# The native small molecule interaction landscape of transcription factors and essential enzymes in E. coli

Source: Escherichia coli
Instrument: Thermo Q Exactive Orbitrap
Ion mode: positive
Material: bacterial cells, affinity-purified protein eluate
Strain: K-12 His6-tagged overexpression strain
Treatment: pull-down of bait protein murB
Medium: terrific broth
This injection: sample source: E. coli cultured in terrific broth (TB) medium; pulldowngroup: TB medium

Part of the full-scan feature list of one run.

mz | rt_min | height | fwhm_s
128.953 | 1.10 | 2.2e8 | 20
234.917 | 1.10 | 9.0e7 | 15
274.909 | 1.10 | 8.9e7 | 13
340.881 | 1.10 | 4.8e7 | 13
168.945 | 1.10 | 3.7e7 | 19
380.873 | 1.10 | 3.1e7 | 12
446.845 | 1.10 | 2.3e7 | 12
318.899 | 1.10 | 1.7e7 | 13
486.838 | 1.10 | 1.3e7 | 12
424.863 | 1.10 | 1.2e7 | 12
552.809 | 1.10 | 1.1e7 | 10
208.938 | 1.10 | 8.1e6 | 15
296.917 | 1.10 | 7.4e6 | 16
486.864 | 1.10 | 7.3e6 | 12
314.902 | 1.10 | 6.7e6 | 13
570.846 | 1.10 | 6.6e6 | 12
508.846 | 1.10 | 5.8e6 | 12
464.882 | 1.10 | 5.3e6 | 12
654.828 | 1.10 | 5.2e6 | 9
530.827 | 1.10 | 5.0e6 | 12
636.791 | 1.10 | 5.0e6 | 8
592.827 | 1.10 | 4.9e6 | 9
380.899 | 1.10 | 4.9e6 | 13
526.882 | 1.10 | 4.7e6 | 13
658.772 | 1.10 | 4.7e6 | 8
614.809 | 1.10 | 4.5e6 | 8
548.864 | 1.10 | 4.4e6 | 13
632.846 | 1.10 | 4.2e6 | 12
592.801 | 1.10 | 4.0e6 | 10
698.791 | 1.10 | 3.9e6 | 8
676.810 | 1.10 | 3.9e6 | 10
420.866 | 1.10 | 3.7e6 | 10
716.828 | 1.10 | 3.5e6 | 12
720.773 | 1.10 | 2.5e6 | 8
782.774 | 1.10 | 2.4e6 | 9
408.868 | 1.10 | 2.3e6 | 8
800.810 | 1.10 | 2.3e6 | 12
738.810 | 1.10 | 2.2e6 | 10
764.736 | 1.10 | 2.1e6 | 8
694.846 | 1.10 | 2.0e6 | 12
1052.756 | 1.10 | 2.0e6 | 9
342.897 | 1.10 | 2.0e6 | 10
884.792 | 1.10 | 1.9e6 | 12
804.756 | 1.10 | 1.9e6 | 8
906.774 | 1.10 | 1.9e6 | 12
1136.739 | 1.10 | 1.8e6 | 8
822.791 | 1.10 | 1.7e6 | 8
610.864 | 1.10 | 1.7e6 | 10
968.774 | 1.10 | 1.7e6 | 8
954.683 | 1.10 | 1.7e6 | 8
212.935 | 1.10 | 1.5e6 | 16
698.765 | 1.10 | 1.4e6 | 12
928.756 | 1.10 | 1.3e6 | 8
448.862 | 1.10 | 1.3e6 | 9
1074.738 | 1.10 | 1.3e6 | 8
760.791 | 1.10 | 1.3e6 | 12
236.933 | 1.10 | 1.2e6 | 10
742.755 | 1.10 | 1.2e6 | 8
826.737 | 1.10 | 1.2e6 | 8
1158.721 | 1.10 | 1.1e6 | 8
1220.721 | 1.10 | 1.0e6 | 8
932.701 | 1.10 | 1.0e6 | 8
1242.702 | 1.10 | 8.8e5 | 8
976.663 | 1.10 | 8.7e5 | 8
950.738 | 1.10 | 8.4e5 | 9
514.832 | 1.10 | 8.3e5 | 9
910.721 | 1.10 | 7.8e5 | 7
339.908 | 1.10 | 7.7e5 | 9
1034.719 | 1.10 | 7.5e5 | 7
1180.701 | 1.10 | 7.3e5 | 9
844.773 | 1.10 | 7.0e5 | 7
1056.701 | 1.10 | 7.0e5 | 7
1030.775 | 1.10 | 6.8e5 | 10
1096.720 | 1.10 | 6.7e5 | 8
870.699 | 1.10 | 6.6e5 | 7
1264.685 | 1.10 | 6.6e5 | 8
316.920 | 1.10 | 6.5e5 | 12
866.726 | 1.10 | 6.4e5 | 8
1304.703 | 1.10 | 6.3e5 | 10
356.912 | 1.10 | 6.0e5 | 9
1326.685 | 1.10 | 5.7e5 | 12
620.796 | 1.10 | 5.7e5 | 9
1348.665 | 1.10 | 5.5e5 | 7
1078.684 | 1.10 | 5.4e5 | 6
1016.655 | 1.10 | 5.3e5 | 9
1100.666 | 1.10 | 5.1e5 | 8
1140.683 | 1.10 | 5.0e5 | 6
1286.665 | 1.10 | 4.9e5 | 7
1144.628 | 1.10 | 4.8e5 | 7
250.948 | 1.10 | 4.6e5 | 11
1082.627 | 1.10 | 4.6e5 | 8
1114.756 | 1.10 | 4.4e5 | 13
1228.585 | 1.10 | 4.2e5 | 7
1118.701 | 1.10 | 4.2e5 | 7
1122.619 | 1.10 | 4.2e5 | 8
1188.590 | 1.10 | 4.0e5 | 8
405.880 | 1.10 | 4.0e5 | 9
1060.647 | 1.10 | 4.0e5 | 6
445.872 | 1.10 | 4.0e5 | 9
462.876 | 1.10 | 3.8e5 | 8
1388.683 | 1.10 | 3.6e5 | 8
972.718 | 1.10 | 3.4e5 | 8
248.930 | 1.10 | 3.4e5 | 13
576.832 | 1.10 | 3.2e5 | 9
1370.647 | 1.10 | 3.1e5 | 7
1224.665 | 1.10 | 3.0e5 | 7
994.702 | 1.10 | 3.0e5 | 6
511.844 | 1.10 | 2.8e5 | 8
448.887 | 1.10 | 2.7e5 | 9
1432.643 | 1.10 | 2.7e5 | 9
1308.645 | 1.10 | 2.7e5 | 7
1246.645 | 1.10 | 2.6e5 | 7
638.833 | 1.10 | 2.6e5 | 6
647.942 | 1.10 | 2.5e5 | 18
866.760 | 1.10 | 2.5e5 | 9
917.924 | 1.10 | 2.3e5 | 9
822.739 | 1.10 | 2.3e5 | 10
1184.645 | 1.10 | 2.2e5 | 7
631.947 | 1.10 | 2.1e5 | 9
660.814 | 1.10 | 1.9e5 | 8
889.744 | 1.10 | 1.9e5 | 7
290.883 | 1.10 | 1.9e5 | 16
939.906 | 1.10 | 1.7e5 | 15
1253.852 | 1.10 | 1.6e5 | 12
1169.870 | 1.10 | 1.6e5 | 16
138.089 | 1.10 | 1.6e5 | 5
606.019 | 1.10 | 1.5e5 | 13
837.887 | 1.10 | 1.5e5 | 12
528.849 | 1.10 | 1.4e5 | 12
400.902 | 1.10 | 1.4e5 | 8
744.796 | 1.10 | 1.3e5 | 8
899.889 | 1.10 | 1.2e5 | 12
1045.871 | 1.10 | 9.9e4 | 10
402.881 | 1.12 | 1.3e7 | 13
252.927 | 1.12 | 4.7e6 | 14
302.904 | 1.12 | 2.8e6 | 12
358.892 | 1.12 | 2.7e6 | 8
354.894 | 1.12 | 2.7e6 | 13
990.756 | 1.12 | 1.2e6 | 8
1012.738 | 1.12 | 7.2e5 | 8
442.900 | 1.12 | 7.1e5 | 14
398.884 | 1.12 | 6.7e5 | 8
554.824 | 1.12 | 6.4e5 | 8
946.793 | 1.12 | 6.2e5 | 9
386.886 | 1.12 | 5.0e5 | 10
422.884 | 1.12 | 4.6e5 | 9
1410.666 | 1.12 | 4.2e5 | 8
470.869 | 1.12 | 4.1e5 | 12
492.851 | 1.12 | 3.9e5 | 7
848.718 | 1.12 | 3.3e5 | 7
1202.682 | 1.12 | 3.2e5 | 7
532.869 | 1.12 | 2.8e5 | 13
616.851 | 1.12 | 2.7e5 | 9
554.850 | 1.12 | 2.5e5 | 7
784.814 | 1.12 | 2.3e5 | 8
1038.663 | 1.12 | 2.2e5 | 8
1494.646 | 1.12 | 2.0e5 | 8
1206.629 | 1.12 | 1.9e5 | 12
604.956 | 1.12 | 1.6e5 | 14
700.832 | 1.12 | 1.6e5 | 7
510.887 | 1.12 | 1.6e5 | 10
1194.696 | 1.12 | 1.5e5 | 14
136.112 | 1.14 | 2.4e6 | 25
150.127 | 1.14 | 1.8e6 | 15
625.961 | 1.14 | 4.8e5 | 18
164.143 | 1.14 | 2.9e5 | 13
1330.628 | 1.14 | 2.5e5 | 7
382.889 | 1.14 | 2.0e5 | 10
1162.664 | 1.14 | 2.0e5 | 8
144.138 | 1.14 | 2.0e5 | 7
598.815 | 1.14 | 1.9e5 | 9
682.796 | 1.14 | 1.9e5 | 8
178.158 | 1.14 | 1.7e5 | 20
330.050 | 1.14 | 1.6e5 | 12
140.959 | 1.16 | 3.5e5 | 5
564.964 | 1.16 | 1.6e5 | 13
265.134 | 1.16 | 1.3e5 | 21
124.109 | 1.18 | 5.3e6 | 28
186.109 | 1.18 | 3.8e6 | 22
833.942 | 1.18 | 3.0e5 | 15
190.953 | 1.18 | 2.3e5 | 12
815.907 | 1.18 | 1.5e5 | 7
158.153 | 1.18 | 1.4e5 | 7
162.127 | 1.18 | 1.1e5 | 9
116.143 | 1.20 | 1.2e6 | 15
330.845 | 1.20 | 1.7e5 | 14
170.177 | 1.20 | 1.4e5 | 17
254.898 | 1.20 | 1.1e5 | 12
224.086 | 1.20 | 9.9e4 | 12
599.936 | 1.22 | 1.5e5 | 6
493.972 | 1.22 | 9.6e4 | 23
199.216 | 1.24 | 2.6e5 | 43
203.243 | 1.24 | 1.5e5 | 9
183.185 | 1.26 | 3.8e5 | 34
384.011 | 1.26 | 1.4e5 | 29
122.096 | 1.26 | 1.0e5 | 14
310.912 | 1.28 | 9.5e4 | 17
235.140 | 1.29 | 1.5e5 | 18
306.870 | 1.29 | 1.0e5 | 18
290.852 | 1.33 | 1.9e5 | 29
328.852 | 1.33 | 1.0e5 | 19
118.157 | 1.35 | 2.3e5 | 26
224.881 | 1.37 | 2.4e5 | 29
118.088 | 1.39 | 2.9e5 | 11
304.026 | 1.41 | 1.6e5 | 29
265.362 | 1.41 | 1.2e5 | 24
162.906 | 1.41 | 9.8e4 | 41
184.888 | 1.43 | 2.7e5 | 35
257.219 | 1.52 | 9.5e5 | 17
118.088 | 1.52 | 3.0e5 | 20
469.147 | 1.52 | 1.6e5 | 15
322.037 | 1.52 | 1.6e5 | 29
265.132 | 1.52 | 1.3e5 | 22
363.183 | 1.52 | 1.1e5 | 20
141.102 | 1.52 | 1.0e5 | 16
260.063 | 1.54 | 2.8e5 | 22
403.175 | 1.54 | 2.1e5 | 18
297.212 | 1.56 | 2.8e5 | 20
265.365 | 1.58 | 1.1e5 | 12
118.157 | 1.87 | 2.3e5 | 20
265.135 | 1.90 | 1.3e5 | 10
709.150 | 1.96 | 1.3e5 | 252
265.132 | 2.00 | 1.4e5 | 90
144.927 | 2.09 | 8.6e5 | 32
184.919 | 2.09 | 1.6e5 | 29
250.891 | 2.11 | 2.1e5 | 35
265.136 | 2.11 | 1.1e5 | 22
290.883 | 2.13 | 1.9e5 | 35
155.920 | 2.15 | 1.1e5 | 68
118.157 | 2.19 | 1.7e5 | 35
396.847 | 2.34 | 1.0e5 | 27
265.365 | 2.39 | 1.2e5 | 30
124.109 | 2.41 | 1.0e6 | 47
218.082 | 2.43 | 3.1e5 | 76
177.055 | 2.45 | 2.9e5 | 53
118.088 | 2.45 | 1.8e5 | 18
203.243 | 2.47 | 1.0e5 | 29
217.048 | 2.49 | 1.0e5 | 58
156.990 | 2.52 | 1.2e5 | 129
216.050 | 2.52 | 1.1e5 | 36
265.136 | 2.58 | 1.2e5 | 12
304.096 | 2.62 | 1.3e5 | 62
116.962 | 2.62 | 1.2e5 | 47
199.073 | 2.64 | 9.6e4 | 36
321.167 | 2.66 | 3.5e5 | 62
492.403 | 2.66 | 2.0e5 | 105
362.194 | 2.66 | 1.6e5 | 68
323.163 | 2.73 | 1.4e5 | 64
118.157 | 2.75 | 1.8e5 | 15
126.127 | 2.75 | 1.1e5 | 97
302.100 | 2.86 | 3.6e5 | 72
118.156 | 2.90 | 1.7e5 | 6
293.172 | 2.90 | 1.1e5 | 37
157.988 | 2.92 | 1.4e5 | 106
115.964 | 2.94 | 1.3e5 | 6
118.088 | 2.96 | 1.8e5 | 46
118.087 | 2.99 | 1.2e5 | 10
118.157 | 3.01 | 1.8e5 | 10
156.078 | 3.03 | 1.2e5 | 73
265.361 | 3.11 | 1.6e5 | 106
267.254 | 3.20 | 1.7e6 | 413
258.216 | 3.20 | 1.3e5 | 26
203.247 | 3.26 | 7.5e5 | 5
164.127 | 3.26 | 3.4e5 | 179
120.138 | 3.26 | 1.9e5 | 6
877.771 | 3.26 | 1.6e5 | 10
203.243 | 3.26 | 1.3e5 | 18
141.102 | 3.28 | 1.2e5 | 50
118.156 | 3.31 | 2.1e5 | 18
118.088 | 3.41 | 2.4e5 | 20
265.133 | 3.41 | 1.5e5 | 26
235.141 | 3.41 | 1.2e5 | 33
265.366 | 3.48 | 1.1e5 | 10
118.156 | 3.54 | 2.1e5 | 19
183.185 | 3.54 | 1.6e5 | 45
265.362 | 3.60 | 1.6e5 | 15
150.127 | 3.67 | 2.8e5 | 55
118.157 | 3.69 | 2.3e5 | 13
118.088 | 3.75 | 2.1e5 | 15
199.216 | 3.77 | 5.0e5 | 40
235.332 | 3.80 | 1.3e5 | 23
118.156 | 3.82 | 2.1e5 | 8
265.360 | 3.82 | 1.4e5 | 12
170.177 | 3.84 | 2.7e5 | 33
118.087 | 4.01 | 1.5e5 | 8
118.157 | 4.03 | 2.3e5 | 20
265.364 | 4.05 | 1.5e5 | 29
128.953 | 4.12 | 1.1e6 | 77
265.135 | 4.20 | 1.4e5 | 27
235.143 | 4.22 | 1.1e5 | 31
469.147 | 4.31 | 1.4e5 | 106
118.157 | 4.33 | 2.2e5 | 12
118.088 | 4.39 | 2.4e5 | 9
265.134 | 4.44 | 1.3e5 | 11
403.176 | 4.58 | 2.9e5 | 105
265.131 | 4.65 | 1.3e5 | 14
268.256 | 4.67 | 2.2e5 | 151
178.158 | 4.67 | 2.1e5 | 19
369.313 | 4.69 | 2.0e5 | 6
164.143 | 4.78 | 1.3e5 | 29
363.183 | 4.82 | 2.8e5 | 102
118.088 | 4.84 | 2.7e5 | 38
265.364 | 4.88 | 1.4e5 | 27
235.336 | 4.90 | 1.2e5 | 31
118.156 | 4.93 | 2.4e5 | 10
298.215 | 4.97 | 1.1e5 | 47
480.298 | 5.03 | 1.1e5 | 75
118.157 | 5.14 | 2.9e5 | 26
265.362 | 5.16 | 1.4e5 | 69
317.219 | 5.24 | 1.2e5 | 18
183.149 | 5.27 | 1.2e5 | 10
300.264 | 5.27 | 1.1e5 | 15
235.139 | 5.31 | 1.3e5 | 23
118.088 | 5.33 | 2.8e5 | 19
235.142 | 5.33 | 1.5e5 | 75
118.156 | 5.41 | 2.8e5 | 13
118.087 | 5.41 | 1.7e5 | 6
319.167 | 5.41 | 1.4e5 | 20
397.137 | 5.48 | 1.0e5 | 55
203.242 | 5.50 | 1.1e5 | 44
383.329 | 5.52 | 1.5e5 | 9
279.264 | 5.58 | 1.9e5 | 13
116.143 | 5.60 | 6.0e6 | 10
118.089 | 5.60 | 2.8e5 | 15
124.109 | 5.60 | 2.3e5 | 44
265.135 | 5.60 | 1.5e5 | 93
186.110 | 5.65 | 1.7e5 | 43
480.298 | 5.67 | 1.1e5 | 42
118.157 | 5.69 | 2.6e5 | 9
140.104 | 5.71 | 3.4e6 | 47
118.089 | 5.71 | 2.8e5 | 11
118.088 | 5.75 | 2.8e5 | 11
150.127 | 5.75 | 1.8e5 | 38
235.139 | 5.75 | 1.6e5 | 10
235.331 | 5.75 | 1.4e5 | 19
265.130 | 5.75 | 1.1e5 | 14
180.096 | 5.77 | 4.8e5 | 39
178.158 | 5.77 | 3.3e5 | 28
286.061 | 5.77 | 2.0e5 | 28
146.153 | 5.77 | 1.1e5 | 13
118.156 | 5.79 | 3.2e5 | 29
128.953 | 5.81 | 7.4e5 | 32
246.068 | 5.81 | 2.4e5 | 33
363.183 | 5.84 | 2.9e5 | 39
141.107 | 5.84 | 2.5e5 | 43
297.212 | 5.86 | 6.8e5 | 51
469.147 | 5.90 | 1.4e5 | 29
403.176 | 5.96 | 2.8e5 | 32
377.178 | 6.01 | 1.1e5 | 113
118.089 | 6.13 | 3.1e5 | 4
386.373 | 6.17 | 1.3e5 | 13
118.088 | 6.20 | 3.1e5 | 33
235.336 | 6.24 | 1.2e5 | 23
397.344 | 6.26 | 1.9e5 | 5
118.088 | 6.42 | 4.2e5 | 20
321.183 | 6.45 | 1.8e6 | 89
118.156 | 6.45 | 4.6e5 | 11
118.090 | 6.45 | 2.7e5 | 10
319.167 | 6.45 | 2.6e5 | 86
209.201 | 6.45 | 1.7e5 | 15
124.109 | 6.47 | 1.1e5 | 29
1067.353 | 6.49 | 1.5e5 | 289
203.242 | 6.49 | 1.2e5 | 29
267.246 | 6.51 | 1.1e5 | 10
265.133 | 6.59 | 1.5e5 | 55
123.091 | 6.59 | 1.0e5 | 17
425.376 | 6.61 | 5.7e5 | 9
458.338 | 6.63 | 3.6e5 | 6
369.150 | 6.63 | 2.3e5 | 63
118.157 | 6.67 | 4.5e5 | 17
365.147 | 6.67 | 3.2e5 | 64
235.335 | 6.67 | 2.3e5 | 15
490.328 | 6.67 | 1.9e5 | 6
265.365 | 6.74 | 1.4e5 | 15
403.109 | 6.74 | 1.2e5 | 24
425.376 | 6.76 | 3.1e6 | 5
441.371 | 6.76 | 7.5e5 | 5
235.141 | 6.78 | 2.9e5 | 45
468.331 | 6.80 | 1.4e5 | 11
118.088 | 6.82 | 4.3e5 | 7
534.354 | 6.82 | 2.6e5 | 7
550.268 | 6.82 | 1.3e5 | 6
365.133 | 6.82 | 1.2e5 | 21
363.147 | 6.84 | 2.0e5 | 56
141.107 | 6.84 | 2.0e5 | 97
361.149 | 6.86 | 3.2e5 | 51
116.143 | 6.88 | 2.6e6 | 50
367.148 | 6.90 | 4.4e5 | 68
578.380 | 6.90 | 3.7e5 | 6
366.149 | 6.90 | 2.4e5 | 64
364.148 | 6.92 | 3.2e5 | 61
192.174 | 6.94 | 9.7e4 | 29
235.332 | 6.96 | 3.2e5 | 26
622.407 | 6.96 | 2.4e5 | 5
118.093 | 6.96 | 1.1e5 | 11
666.433 | 7.00 | 1.1e5 | 6
403.109 | 7.00 | 9.6e4 | 9
141.102 | 7.05 | 1.2e5 | 15
118.156 | 7.09 | 5.6e5 | 16
265.362 | 7.09 | 1.4e5 | 64
